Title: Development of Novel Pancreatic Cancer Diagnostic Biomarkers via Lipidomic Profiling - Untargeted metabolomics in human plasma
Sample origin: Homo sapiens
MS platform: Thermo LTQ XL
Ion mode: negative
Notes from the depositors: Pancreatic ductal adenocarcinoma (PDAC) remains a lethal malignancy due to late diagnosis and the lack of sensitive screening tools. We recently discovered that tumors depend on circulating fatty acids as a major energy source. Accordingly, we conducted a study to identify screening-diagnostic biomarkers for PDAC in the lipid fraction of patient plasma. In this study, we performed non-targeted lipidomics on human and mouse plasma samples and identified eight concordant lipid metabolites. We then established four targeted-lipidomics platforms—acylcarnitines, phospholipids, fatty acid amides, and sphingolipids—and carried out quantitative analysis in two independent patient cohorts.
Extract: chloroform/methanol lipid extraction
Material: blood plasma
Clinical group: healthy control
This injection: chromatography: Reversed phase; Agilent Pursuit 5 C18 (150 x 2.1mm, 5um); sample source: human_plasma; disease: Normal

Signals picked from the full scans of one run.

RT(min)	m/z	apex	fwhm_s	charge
0.12	91.0	6.9e5	3	-
0.21	91.0	4.0e5	12	-
0.27	306.9	4.4e4	2	-
0.32	384.9	7.8e4	7	-
0.53	91.0	2.8e5	3	-
0.54	384.9	5.4e4	20	-
0.75	157.0	4.8e4	4	-
0.83	91.0	2.7e5	8	-
0.88	157.0	4.7e4	11	-
1.09	91.0	3.2e5	4	-
1.14	160.8	6.8e5	4	-
1.14	162.8	6.7e5	3	-
1.14	197.8	3.3e5	3	-
1.14	156.9	1.5e5	3	-
1.18	150.9	1.3e6	4	-
1.18	152.9	1.3e6	4	-
1.18	268.8	9.5e5	4	-
1.18	210.8	8.1e5	4	-
1.18	266.8	6.2e5	3	-
1.18	208.8	6.2e5	4	-
1.18	270.8	5.8e5	4	-
1.18	154.9	4.3e5	3	-
1.18	212.8	3.7e5	5	-
1.18	284.8	3.3e5	2	-
1.19	94.9	1.4e6	7	-
1.19	108.9	2.6e5	2	-
1.19	96.9	2.4e5	3	-
1.20	215.0	3.1e6	12	-
1.20	92.9	1.2e6	8	-
1.20	217.0	9.4e5	12	-
1.22	173.0	3.2e5	6	-
1.23	218.9	4.1e5	6	-
1.23	220.9	3.6e5	6	-
1.23	162.9	3.0e5	5	-
1.24	225.1	1.4e6	11	-
1.25	103.0	1.9e6	11	-
1.25	179.1	1.5e6	11	-
1.25	105.0	7.1e5	11	-
1.25	230.9	2.6e5	5	-
1.26	228.9	3.8e5	10	-
1.27	170.9	5.2e5	10	-
1.29	238.9	4.8e5	10	-
1.34	269.1	4.6e5	13	-
1.35	113.0	2.8e6	10	-
1.35	157.0	6.3e5	9	-
1.35	181.0	5.2e5	9	-
1.35	249.0	3.9e5	7	-
1.40	147.0	4.8e5	9	-
1.40	91.0	4.7e5	18	-
1.40	89.0	4.3e5	13	-
1.40	103.0	4.2e5	11	-
1.41	201.1	2.0e5	2	-
1.42	167.0	2.5e5	8	-
1.45	152.9	4.8e5	17	-
1.45	150.9	4.7e5	17	-
1.45	210.8	2.8e5	13	-
1.45	208.8	1.9e5	14	-
1.45	270.8	1.6e5	5	-
1.45	266.8	1.6e5	6	-
1.46	108.9	1.5e5	5	-
1.49	129.1	4.8e5	6	-
1.49	367.2	3.4e5	2	-
1.55	160.8	1.2e6	39	-
1.55	162.8	1.1e6	39	-
1.56	197.8	5.9e5	39	-
1.56	199.8	3.1e5	27	-
1.57	195.8	4.8e5	27	-
1.70	164.8	3.6e5	39	-
1.70	344.0	1.6e5	21	-
1.87	410.2	2.9e6	19	-
1.87	412.2	9.4e5	17	1
1.92	420.2	3.5e6	10	1
1.92	374.2	4.9e5	10	-
1.93	411.2	6.4e5	17	-
1.95	239.1	5.3e5	8	-
2.02	91.0	6.8e5	5	-
2.05	152.9	2.2e5	26	-
2.05	344.0	1.6e5	44	-
2.08	154.9	1.0e5	3	-
2.09	271.8	1.1e5	5	-
2.25	236.1	1.1e5	5	-
2.26	293.2	2.4e6	8	1
2.26	329.2	8.1e5	7	1
2.26	191.1	4.3e5	8	-
2.26	351.1	2.8e5	7	-
2.26	361.2	1.3e5	5	-
2.32	91.0	4.5e5	4	-
2.32	257.8	2.1e5	26	-
2.32	255.8	1.9e5	26	-
2.32	219.8	1.7e5	28	-
2.32	164.9	1.4e5	18	-
2.32	221.8	1.3e5	11	-
2.38	154.9	6.9e4	17	-
2.44	329.2	1.2e5	18	-
2.53	89.0	4.7e4	3	-
2.59	91.0	5.9e5	2	-
2.59	175.0	2.6e5	59	-
2.59	105.0	1.9e5	62	-
2.59	170.9	1.8e5	27	-
2.59	164.9	1.7e5	35	-
2.59	213.0	1.6e5	66	-
2.59	238.9	1.3e5	45	-
2.59	160.9	1.3e5	9	-
2.59	228.9	9.9e4	28	-
2.59	232.9	9.6e4	25	-
2.59	169.0	8.4e4	53	-
2.65	213.1	1.2e5	9	-
2.65	311.2	6.9e4	9	-
2.66	267.1	2.1e5	8	-
2.66	237.1	5.6e4	2	-
2.67	119.9	4.5e4	4	-
2.80	119.9	4.4e4	8	-
2.81	89.0	5.5e4	5	-
2.81	173.0	5.0e4	20	-
2.82	265.1	1.6e5	10	-
2.90	233.2	1.9e5	7	-
2.90	159.0	5.9e4	28	-
2.90	297.2	5.7e4	6	-
2.95	91.0	5.4e5	6	-
2.95	242.9	9.6e4	46	-
2.95	155.0	5.8e4	23	-
2.98	277.1	8.3e4	6	-
3.01	215.2	1.3e5	8	-
3.09	309.2	5.0e4	3	-
3.09	229.2	4.9e4	5	-
3.09	321.2	7.0e4	6	-
3.14	311.2	1.9e5	12	-
3.14	239.1	1.9e5	7	-
3.14	402.3	7.4e4	3	-
3.24	229.2	9.6e4	7	-
3.24	315.3	8.1e4	4	-
3.29	391.3	6.4e6	6	1
3.29	427.3	1.3e6	5	1
3.29	459.3	4.2e5	6	1
3.29	449.3	2.3e5	7	-
3.29	454.3	1.1e5	3	-
3.39	325.2	2.8e5	10	-
3.39	241.2	2.8e5	6	-
3.39	293.2	1.1e5	6	-
3.39	242.9	7.5e4	21	-
3.39	164.9	6.0e4	8	-
3.44	250.1	9.4e5	6	1
3.45	170.9	9.8e4	21	-
3.45	376.2	5.0e4	2	-
3.45	271.2	4.4e4	4	-
3.46	159.0	4.9e4	7	-
3.46	343.2	4.6e4	2	-
3.51	181.0	2.6e5	65	-
3.51	249.0	2.0e5	24	-
3.51	238.9	1.1e5	21	-
3.51	316.9	7.7e4	19	-
3.53	113.0	1.3e6	88	-
3.53	323.2	5.6e5	5	-
3.53	313.1	2.4e5	6	-
3.53	277.2	1.6e5	5	-
3.53	315.1	9.1e4	4	-
3.53	105.0	8.9e4	22	-
3.53	291.2	6.2e4	4	-
3.57	339.2	2.5e5	9	-
3.57	297.2	1.6e5	9	-
3.57	267.2	1.1e5	5	-
3.57	229.2	4.4e4	10	-
3.67	243.2	1.7e5	6	-
3.74	586.3	5.3e5	4	1
3.74	512.3	2.6e5	5	-
3.74	91.0	2.0e5	5	-
3.74	173.1	1.0e5	48	-
3.74	257.2	8.4e4	30	-
3.74	169.0	6.8e4	51	-
3.74	576.3	6.2e4	2	-
3.74	187.1	4.8e4	13	-
3.74	498.3	1.1e5	4	-
3.77	562.3	6.4e4	3	-
3.80	317.2	6.1e4	3	-
3.80	238.9	5.7e4	4	-
3.80	316.9	4.6e4	3	-
3.84	473.3	9.9e5	6	1
3.85	378.2	1.4e5	6	-
3.86	538.3	5.4e5	6	1
3.86	269.2	1.3e5	7	-
3.87	243.2	5.5e4	9	-
3.91	297.2	1.3e5	8	-
3.92	285.2	7.9e4	32	-
3.93	249.1	1.5e5	4	-
3.95	319.2	5.3e4	2	-
3.96	612.3	3.9e5	5	1
3.98	524.3	4.2e5	5	1
3.99	588.3	3.1e5	5	1
4.01	500.3	1.4e5	4	-
4.03	564.3	1.2e6	5	1
4.03	295.2	1.4e5	5	-
4.03	554.3	8.8e4	4	-
4.04	476.3	1.8e5	4	-
4.04	632.3	6.9e4	3	-
4.08	346.2	6.4e4	2	-
4.10	608.3	7.8e4	9	-
4.10	552.3	5.0e4	2	-
4.11	379.2	3.4e5	4	1
4.11	333.2	9.4e4	4	-
4.12	369.2	5.2e4	3	-
4.13	257.2	5.4e4	9	-
4.14	345.2	1.4e5	4	-
4.14	187.1	3.9e4	3	-
4.15	249.0	7.9e4	8	-
4.15	103.0	6.5e4	7	-
4.16	159.1	3.1e4	3	-
4.17	566.3	9.7e4	4	-
4.18	271.2	9.8e4	7	-
4.19	530.3	1.3e5	8	-
4.19	532.3	4.0e4	6	-
4.21	155.0	3.0e4	5	-
4.24	540.3	3.6e6	7	1
4.24	480.3	5.0e4	5	-
4.25	452.3	2.3e5	5	1
4.28	339.2	1.0e6	4	1
4.32	566.3	1.1e6	5	1
4.32	297.2	2.5e5	4	1
4.32	556.3	7.2e4	4	-
4.33	478.3	8.4e4	4	-
4.33	634.3	7.0e4	3	-
4.35	301.2	1.4e6	4	1
4.36	369.2	1.1e5	4	-
4.37	389.2	1.3e5	3	-
4.37	313.3	7.2e4	8	-
4.38	271.2	1.1e6	4	1
4.38	299.3	1.0e5	16	-
4.39	334.3	8.0e4	2	-
4.40	277.2	3.9e5	4	1
4.42	465.3	1.1e5	8	-
4.43	524.3	1.2e5	4	-
4.43	436.3	9.7e4	4	-
4.44	103.0	1.1e5	10	-
4.44	238.9	4.9e4	4	-
4.45	173.1	6.5e4	4	-
4.48	554.3	1.7e5	4	-
4.49	297.2	9.0e4	6	-
4.49	360.3	8.2e4	3	-
4.49	213.0	4.5e4	5	-
4.50	181.0	2.3e5	12	-
4.50	249.0	2.2e5	10	-
4.50	327.3	9.3e4	4	-
4.50	316.9	8.2e4	8	-
4.50	175.0	4.9e4	6	-
4.51	253.2	1.3e5	3	-
4.51	341.3	6.3e4	7	-
4.55	479.4	1.7e5	7	-
4.55	327.2	6.9e6	5	1
4.55	363.2	1.8e6	4	1
4.55	365.2	5.7e5	3	1
4.55	395.2	5.1e5	5	1
4.55	283.2	4.1e5	5	1
4.55	655.5	1.9e5	3	1
4.55	373.2	9.7e4	3	-
4.61	659.5	1.1e5	5	-
4.62	303.2	7.9e5	5	1
4.62	103.0	9.0e4	5	-
4.63	349.3	1.3e6	4	1
4.63	249.0	2.0e5	4	-
4.64	351.3	3.9e5	4	-
4.64	391.3	2.5e5	4	-
4.65	359.3	7.2e5	4	1
4.66	493.4	9.6e4	3	-
4.67	299.3	2.3e5	5	-
4.67	313.3	1.4e5	8	-
4.68	279.2	2.1e6	3	1
4.68	325.2	2.2e5	3	-
4.69	341.3	1.6e5	7	-
4.69	327.3	1.5e5	8	-
4.70	480.3	2.7e5	4	1
4.70	363.2	2.1e5	3	-
4.71	329.2	9.9e5	3	1
4.72	568.4	1.4e6	5	1
4.72	744.4	1.0e5	3	-
4.72	636.3	7.4e4	4	-
4.72	558.3	6.8e4	3	-
4.77	187.1	4.8e4	8	-
4.77	169.0	4.1e4	8	-
4.78	465.3	1.3e5	11	-
4.78	173.1	8.8e4	9	-
4.78	213.0	5.1e4	9	-
4.78	91.0	4.4e4	5	-
4.78	493.4	4.2e4	2	-
4.78	145.1	3.6e4	5	-
4.78	201.1	3.4e4	6	-
4.79	159.1	4.0e4	4	-
4.79	105.0	3.3e4	5	-
4.84	103.0	1.0e5	10	-
4.84	170.9	3.3e4	5	-
4.86	299.3	1.8e5	7	-
4.86	238.9	4.5e4	6	-
4.89	363.3	1.2e5	3	-
4.90	316.9	1.4e5	21	-
4.91	355.3	1.1e5	3	-
4.91	373.3	1.0e5	3	-
4.91	297.2	9.8e4	4	-
4.92	255.2	9.3e5	3	1
4.92	301.2	2.2e5	3	-
4.92	305.2	1.4e5	3	-
4.92	313.3	9.3e4	7	-
4.94	325.3	6.8e4	2	-
4.95	327.3	3.6e5	5	-
4.99	113.0	1.4e6	13	-
4.99	331.3	5.1e5	4	-
4.99	493.3	2.6e5	7	-
4.99	473.3	2.4e5	4	-
4.99	355.3	2.2e5	11	-
4.99	341.3	2.1e5	11	-
4.99	369.3	1.6e5	11	-
4.99	507.4	1.3e5	4	-
4.99	383.4	1.0e5	12	-
5.00	281.2	4.7e6	4	1
5.00	327.3	7.6e5	4	1
5.00	563.5	2.8e5	4	-
5.00	365.2	1.2e5	3	-
5.03	297.2	1.7e5	3	-
5.04	181.0	3.3e5	21	-
5.04	317.2	1.2e5	6	-
5.04	344.3	1.2e5	2	-
5.04	397.4	8.7e4	3	-
5.05	249.0	3.2e5	21	-
5.06	334.3	1.1e5	3	-
5.07	393.3	2.4e5	3	-
5.07	395.3	7.0e4	2	-
5.08	337.3	9.6e4	3	-
5.10	187.1	4.4e4	3	-
5.14	238.9	6.9e4	9	-
5.15	377.3	1.3e6	6	1
5.15	387.3	5.5e5	5	1
5.15	379.3	4.1e5	5	1
5.15	404.3	2.5e5	6	1
5.15	103.0	1.3e5	9	-
5.16	346.2	6.1e5	5	1
5.16	564.3	5.9e5	6	1
5.24	409.3	2.8e4	3	-
5.26	341.3	3.8e4	10	-
5.26	411.4	3.0e4	3	-
5.27	577.4	2.5e5	5	1
5.31	648.4	3.8e4	3	-
5.31	250.1	2.9e4	12	-
5.31	271.2	2.7e4	7	-
5.34	658.5	5.4e4	3	-
5.37	145.1	3.7e4	12	-
5.37	257.2	2.6e4	11	-
5.38	173.1	9.5e4	22	-
5.38	187.1	5.2e4	14	-
5.38	201.1	4.0e4	13	-
5.38	229.2	3.7e4	13	-
5.38	215.2	3.0e4	8	-
5.38	243.2	2.9e4	12	-
5.39	159.1	3.4e4	12	-
5.40	491.3	7.1e4	3	-
5.40	527.3	3.5e4	3	-
5.47	341.3	3.6e4	6	-
5.48	283.3	4.0e5	5	1
5.48	329.3	8.3e4	5	-
5.48	370.3	7.3e4	7	-
5.48	383.4	6.5e4	14	-
5.48	319.2	5.7e4	4	-
5.51	367.2	4.3e4	5	-
5.52	372.3	1.1e5	4	-
5.52	369.3	6.7e4	18	-
5.52	397.4	6.2e4	14	-
5.52	355.3	5.7e4	14	-
5.52	411.4	4.8e4	13	-
5.54	309.3	9.5e4	4	-
5.54	353.3	7.1e4	4	-
5.54	299.3	3.4e4	6	-
5.55	139.0	5.6e4	18	-
5.55	293.2	4.8e4	18	-
5.55	257.2	4.2e4	8	-
5.55	285.2	3.4e4	7	-
5.56	243.2	4.0e4	7	-
5.56	271.2	3.5e4	9	-
5.57	201.1	4.9e4	5	-
5.58	173.1	8.8e4	7	-
5.58	187.1	6.0e4	5	-
5.58	229.2	5.4e4	7	-
5.58	215.2	3.4e4	4	-
5.65	405.3	3.3e4	4	-
5.66	117.0	2.9e4	8	-
5.68	885.5	1.4e5	11	1
5.68	605.4	8.8e4	4	1
5.68	641.4	5.3e4	3	-
5.68	615.5	2.7e4	3	-
5.69	344.0	5.0e4	41	-
5.69	213.0	4.9e4	159	-
5.69	165.0	4.4e4	7	-
5.70	169.0	4.4e4	152	-
5.75	861.5	3.7e4	11	1
5.75	411.4	1.9e4	4	-
5.89	686.5	2.4e4	3	-
5.93	159.1	3.2e4	60	-
5.93	257.2	2.8e4	25	-
5.93	271.2	2.2e4	18	-
5.93	299.3	2.2e4	8	-
5.94	201.1	3.7e4	32	-
5.94	145.1	3.4e4	59	-
5.94	229.2	3.3e4	36	-
5.96	215.2	2.5e4	31	-
5.96	355.3	2.2e4	3	-
